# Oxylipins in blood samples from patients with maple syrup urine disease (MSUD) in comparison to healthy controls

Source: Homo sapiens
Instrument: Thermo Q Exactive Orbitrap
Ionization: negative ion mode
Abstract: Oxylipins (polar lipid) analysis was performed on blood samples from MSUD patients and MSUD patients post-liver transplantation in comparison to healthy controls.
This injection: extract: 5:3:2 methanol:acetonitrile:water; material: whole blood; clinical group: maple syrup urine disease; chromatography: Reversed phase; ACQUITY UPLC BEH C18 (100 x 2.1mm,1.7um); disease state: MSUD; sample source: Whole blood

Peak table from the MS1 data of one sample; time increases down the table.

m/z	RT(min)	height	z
435.311	4.69	8.7e4	-
178.887	4.69	8.3e4	-
634.238	4.69	8.0e4	-
692.000	4.69	7.8e4	-
351.254	4.69	7.5e4	-
188.092	4.69	7.3e4	-
722.388	4.69	6.7e4	-
426.359	4.69	6.6e4	-
764.399	4.69	6.5e4	-
691.001	4.69	6.5e4	-
694.358	4.69	5.5e4	-
462.334	4.69	5.3e4	-
438.263	4.69	3.5e5	1
712.405	4.69	3.1e5	1
570.285	4.69	2.1e5	1
674.368	4.69	1.9e5	1
612.255	4.69	1.5e5	-
708.409	4.69	1.1e5	1
580.407	4.69	9.9e4	1
760.404	4.69	6.6e4	-
606.236	4.69	6.5e4	-
506.247	4.69	6.5e4	1
794.446	4.69	5.8e4	-
327.254	4.69	5.6e4	-
792.430	4.69	5.4e4	-
574.315	4.70	1.8e5	1
692.996	4.70	1.5e5	1
343.228	4.70	8.7e4	-
534.236	4.70	5.8e4	-
699.393	4.70	5.3e4	-
710.389	4.71	1.2e5	-
687.277	4.71	8.8e4	1
696.373	4.71	8.3e4	1
728.399	4.71	6.2e4	-
438.216	4.71	7.1e4	-
552.331	4.72	2.0e5	1
761.522	4.72	1.8e5	1
516.232	4.72	1.7e5	1
698.389	4.72	1.4e5	-
321.244	4.72	1.4e5	-
510.215	4.72	1.1e5	-
494.238	4.72	8.9e4	-
664.348	4.72	7.4e4	-
748.404	4.72	6.8e4	-
679.366	4.72	6.7e4	-
341.212	4.72	6.2e4	-
578.289	4.72	5.9e4	-
783.504	4.72	5.6e4	-
528.273	4.73	1.7e5	1
684.373	4.73	1.0e5	-
392.257	4.74	4.8e5	1
269.212	4.74	2.7e5	1
235.170	4.74	2.4e5	1
271.228	4.74	1.9e5	1
204.940	4.74	1.8e5	-
678.363	4.74	1.6e5	-
498.380	4.74	1.5e5	1
640.347	4.74	8.9e4	1
668.379	4.74	8.5e4	-
662.270	4.74	8.5e4	1
309.280	4.74	8.1e4	-
505.354	4.74	7.6e4	-
732.373	4.74	7.3e4	1
200.858	4.74	7.0e4	-
555.273	4.74	5.7e4	-
720.373	4.74	5.4e4	-
337.185	4.74	5.3e4	-
762.420	4.74	2.2e5	1
284.223	4.74	9.3e4	-
598.336	4.74	5.8e4	-
664.384	4.76	3.9e5	1
680.378	4.76	3.1e5	-
636.353	4.76	1.0e5	-
762.382	4.76	7.3e4	-
662.368	4.76	1.7e5	-
325.275	4.76	9.8e4	-
636.388	4.76	5.2e4	-
564.295	4.77	5.6e4	-
299.259	4.77	4.2e5	-
502.295	4.77	4.0e5	1
676.306	4.77	2.4e5	1
592.298	4.77	1.9e5	1
339.291	4.77	1.7e5	1
704.378	4.77	1.4e5	1
610.337	4.77	1.3e5	1
654.309	4.77	1.3e5	1
670.289	4.77	1.2e5	1
612.261	4.77	1.1e5	1
461.328	4.77	9.6e4	-
598.290	4.77	9.1e4	-
584.357	4.77	6.1e4	-
430.183	4.77	5.6e4	-
554.289	4.78	3.9e5	1
447.064	4.78	1.1e5	1
570.320	4.78	9.9e4	1
523.364	4.78	6.8e4	-
776.436	4.78	6.3e4	-
345.210	4.78	6.2e4	-
211.170	4.78	5.9e4	-
663.372	4.78	5.3e4	-
415.322	4.79	1.1e5	1
652.384	4.79	1.8e5	1
660.389	4.79	7.3e4	1
239.059	4.80	3.1e5	-
658.335	4.80	1.9e5	1
722.425	4.80	1.8e5	1
718.394	4.80	1.7e5	1
223.028	4.80	1.6e5	-
582.342	4.80	1.4e5	1
464.278	4.80	1.4e5	1
243.196	4.80	1.3e5	-
165.040	4.80	1.2e5	-
596.321	4.80	9.7e4	-
580.323	4.80	8.9e4	-
740.437	4.80	8.7e4	1
434.268	4.80	7.5e4	-
701.387	4.80	6.2e4	-
614.347	4.81	2.3e5	1
479.338	4.81	1.7e5	1
325.217	4.81	1.4e5	-
692.379	4.81	9.6e4	1
531.273	4.81	9.5e4	-
443.349	4.81	5.9e4	-
764.435	4.81	5.8e4	-
622.337	4.81	4.5e5	1
528.274	4.81	4.2e5	1
720.410	4.81	2.8e5	1
484.305	4.81	1.7e5	1
676.346	4.81	1.6e5	1
616.326	4.81	1.4e5	1
546.285	4.81	9.4e4	-
602.347	4.81	8.7e4	1
662.331	4.81	6.3e4	-
537.416	4.82	1.2e5	1
422.268	4.82	8.5e4	-
307.213	4.83	6.5e4	-
594.342	4.83	3.6e5	1
674.368	4.83	2.9e5	1
580.341	4.83	2.2e5	1
323.190	4.83	1.2e5	-
550.352	4.83	9.6e4	1
518.250	4.83	5.9e4	-
335.190	4.83	5.5e4	-
706.394	4.84	2.2e5	1
626.369	4.84	1.5e5	1
548.300	4.84	1.3e5	-
754.452	4.84	1.3e5	1
688.383	4.84	1.3e5	1
392.257	4.84	1.1e5	-
642.363	4.84	9.8e4	1
481.236	4.84	8.9e4	-
738.420	4.84	8.5e4	-
406.273	4.84	7.5e4	1
736.441	4.84	7.3e4	-
726.424	4.84	6.9e4	-
758.426	4.84	6.3e4	-
293.212	4.84	5.9e4	-
762.457	4.84	5.7e4	-
659.377	4.84	5.6e4	-
692.341	4.84	5.5e4	-
623.165	4.84	5.3e4	-
299.259	4.85	4.9e5	1
249.149	4.85	1.3e5	-
578.310	4.85	8.2e4	-
387.252	4.85	7.0e4	-
520.266	4.86	4.3e5	1
447.064	4.86	2.9e5	1
463.343	4.86	2.4e5	1
507.273	4.86	2.4e5	1
481.353	4.86	2.1e5	1
634.335	4.86	2.0e5	1
327.191	4.86	1.3e5	-
556.318	4.86	1.0e5	-
651.371	4.86	9.9e4	-
393.172	4.86	9.6e4	-
507.351	4.86	9.0e4	-
504.274	4.86	7.5e4	-
225.007	4.86	7.0e4	-
470.224	4.86	6.9e4	-
588.255	4.86	6.6e4	-
328.184	4.86	6.1e4	-
512.336	4.86	6.1e4	-
741.347	4.86	5.3e4	-
506.324	4.86	8.5e4	-
257.212	4.87	6.0e4	-
634.373	4.87	5.3e5	1
650.368	4.87	2.9e5	-
670.289	4.87	1.6e5	1
233.154	4.87	1.6e5	1
677.310	4.87	9.8e4	-
693.418	4.87	7.4e4	-
613.263	4.87	6.9e4	-
744.294	4.87	6.4e4	-
630.340	4.87	6.3e4	-
558.319	4.87	5.9e4	-
532.298	4.88	5.1e5	1
255.233	4.88	4.9e5	-
654.310	4.88	2.3e5	1
584.356	4.88	1.2e5	-
557.320	4.88	9.4e4	-
580.304	4.88	9.2e4	-
465.286	4.88	9.1e4	-
541.290	4.88	7.6e4	-
544.343	4.88	5.5e4	-
369.301	4.89	6.7e4	-
531.306	4.90	4.4e5	-
552.294	4.90	2.9e5	1
135.084	4.90	1.5e5	-
295.228	4.90	1.2e5	-
496.268	4.90	1.2e5	1
460.284	4.90	3.9e5	1
592.297	4.90	3.2e5	-
725.351	4.90	2.3e5	1
648.351	4.90	2.1e5	1
612.260	4.90	1.8e5	-
700.384	4.90	1.6e5	1
678.399	4.90	8.9e4	-
572.337	4.90	7.7e4	-
624.292	4.90	6.5e4	-
183.012	4.90	6.3e4	-
394.273	4.90	6.1e4	-
714.399	4.90	5.7e4	-
588.308	4.90	5.7e4	-
676.306	4.91	3.1e5	-
571.288	4.91	2.6e5	1
702.399	4.91	2.0e5	-
325.275	4.91	2.0e5	-
656.379	4.91	1.8e5	1
644.357	4.91	1.4e5	1
580.326	4.91	1.3e5	-
319.264	4.91	1.0e5	-
598.290	4.91	1.0e5	1
389.270	4.91	1.0e5	-
271.228	4.91	9.9e4	-
363.254	4.91	7.4e4	-
538.315	4.91	7.0e4	-
317.212	4.91	6.0e4	-
462.299	4.92	5.7e4	-
734.425	4.93	3.3e5	1
546.283	4.93	3.3e5	1
618.341	4.93	2.8e5	1
476.278	4.93	2.5e5	1
668.415	4.93	2.0e5	1
652.384	4.93	1.9e5	-
706.355	4.93	1.1e5	-
574.315	4.93	1.0e5	-
422.268	4.93	1.0e5	-
367.216	4.93	8.6e4	-
703.402	4.93	8.0e4	-
744.410	4.93	7.5e4	-
752.436	4.93	6.9e4	-
578.346	4.93	5.5e4	-
728.414	4.93	5.4e4	-
570.284	4.93	3.7e5	-
269.212	4.93	3.4e5	1
608.356	4.93	3.4e5	1
621.305	4.93	2.5e5	1
698.425	4.93	2.4e5	1
299.259	4.93	2.3e5	1
554.310	4.93	1.3e5	1
201.940	4.93	1.1e5	-
750.456	4.93	8.7e4	1
437.327	4.93	8.2e4	-
341.270	4.93	8.0e4	-
206.942	4.93	7.5e4	-
682.392	4.93	6.6e4	-
628.340	4.93	5.9e4	-
690.363	4.93	5.5e4	-
437.191	4.94	1.2e5	2
650.404	4.95	3.5e5	1
249.186	4.95	2.2e5	1
685.321	4.95	1.6e5	1
660.388	4.96	1.2e5	1
215.165	4.96	6.3e4	-
616.362	4.97	4.9e5	1
568.326	4.97	3.6e5	-
588.254	4.97	1.8e5	1
666.363	4.97	1.7e5	1
281.248	4.97	1.4e5	-
676.347	4.97	1.3e5	1
676.383	4.97	1.3e5	1
665.387	4.97	1.2e5	-
552.204	4.97	1.0e5	1
582.236	4.97	9.4e4	-
256.236	4.97	8.4e4	-
590.311	4.97	8.2e4	-
113.070	4.97	8.1e4	-
447.064	4.97	7.5e4	-
670.372	4.97	6.3e4	-
510.237	4.97	6.2e4	-
409.296	4.97	6.2e4	-
696.305	4.97	5.7e4	-
658.373	4.97	2.2e5	1
618.304	4.97	1.5e5	1
654.361	4.97	6.0e4	-
536.242	4.97	5.3e4	-
506.325	4.98	4.7e5	1
680.327	4.98	6.4e4	-
556.318	4.99	4.6e5	1
431.317	4.99	1.4e5	1
552.321	4.99	1.3e5	-
620.321	4.99	1.1e5	-
176.887	4.99	6.0e4	-
590.347	4.99	4.7e5	1
682.430	4.99	3.1e5	1
517.390	4.99	3.0e5	1
139.006	4.99	1.3e5	-
569.329	4.99	1.1e5	-
702.322	4.99	9.8e4	1
752.414	4.99	8.0e4	-
751.367	4.99	6.7e4	-
638.277	4.99	6.1e4	-
200.939	4.99	5.7e4	-
610.373	5.00	3.9e5	1
664.384	5.00	3.1e5	-
562.315	5.00	2.0e5	1
365.270	5.00	9.8e4	-
299.202	5.00	9.7e4	-
626.368	5.00	9.3e4	-
489.359	5.00	9.1e4	-
760.441	5.00	7.0e4	1
734.388	5.00	6.0e4	-
394.273	5.00	5.4e4	-
275.202	5.00	1.6e5	1
630.378	5.00	1.2e5	-
519.225	5.00	9.0e4	2
684.413	5.00	6.6e4	-
407.281	5.00	6.4e4	-
668.379	5.02	1.8e5	1
748.440	5.02	1.2e5	1
462.228	5.02	1.0e5	2
480.312	5.02	9.8e4	-
483.252	5.02	7.8e4	-
732.409	5.02	7.4e4	-
533.241	5.02	6.9e4	-
451.206	5.02	6.6e4	-
485.212	5.02	2.9e5	2
646.373	5.02	2.7e5	1
564.331	5.02	2.1e5	1
526.233	5.02	1.5e5	2
535.238	5.02	8.1e4	2
529.730	5.02	6.4e4	-
450.198	5.02	5.9e4	-
518.250	5.02	5.3e4	-
506.234	5.03	1.8e5	2
483.369	5.03	1.4e5	1
479.336	5.04	1.8e5	1
604.327	5.04	1.1e5	1
299.259	5.04	1.0e5	-
639.280	5.04	5.4e4	-
690.399	5.04	3.4e5	1
594.305	5.04	1.3e5	1
476.243	5.04	8.3e4	2
500.217	5.04	5.9e4	-
669.326	5.05	4.7e5	1
596.297	5.05	4.3e5	1
588.331	5.05	1.2e5	1
686.368	5.05	6.6e4	-
688.344	5.05	5.3e4	-
584.357	5.05	8.8e4	-
684.387	5.06	7.4e4	1
616.362	5.07	4.4e5	1
578.311	5.07	3.2e5	1
672.389	5.07	2.2e5	-
614.269	5.07	1.9e5	1
281.248	5.07	1.9e5	1
692.414	5.07	1.5e5	-
505.227	5.07	1.4e5	2
687.337	5.07	8.8e4	-
644.318	5.07	8.4e4	-
729.383	5.07	8.2e4	-
578.219	5.07	8.2e4	-
514.725	5.07	7.7e4	2
557.290	5.07	7.0e4	-
608.252	5.07	6.8e4	-
498.220	5.07	6.6e4	-
592.276	5.07	6.5e4	-
536.255	5.07	6.2e4	-
119.574	5.07	6.0e4	-
674.404	5.07	1.6e5	1
441.359	5.07	1.2e5	1
594.378	5.08	1.8e5	1
457.354	5.08	9.9e4	1
673.392	5.08	8.2e4	-
504.310	5.08	7.0e4	-
373.275	5.08	6.5e4	-
554.346	5.09	4.2e5	-
596.357	5.09	2.4e5	1
610.336	5.09	1.7e5	1
704.415	5.09	1.3e5	1
686.404	5.09	1.1e5	1
464.314	5.09	9.2e4	-
740.472	5.09	9.1e4	1
477.214	5.09	7.9e4	2
748.403	5.09	7.8e4	1
669.297	5.09	5.4e4	-
564.346	5.10	3.0e5	1
636.388	5.10	2.1e5	1
295.228	5.10	1.9e5	1
509.385	5.10	1.5e5	1
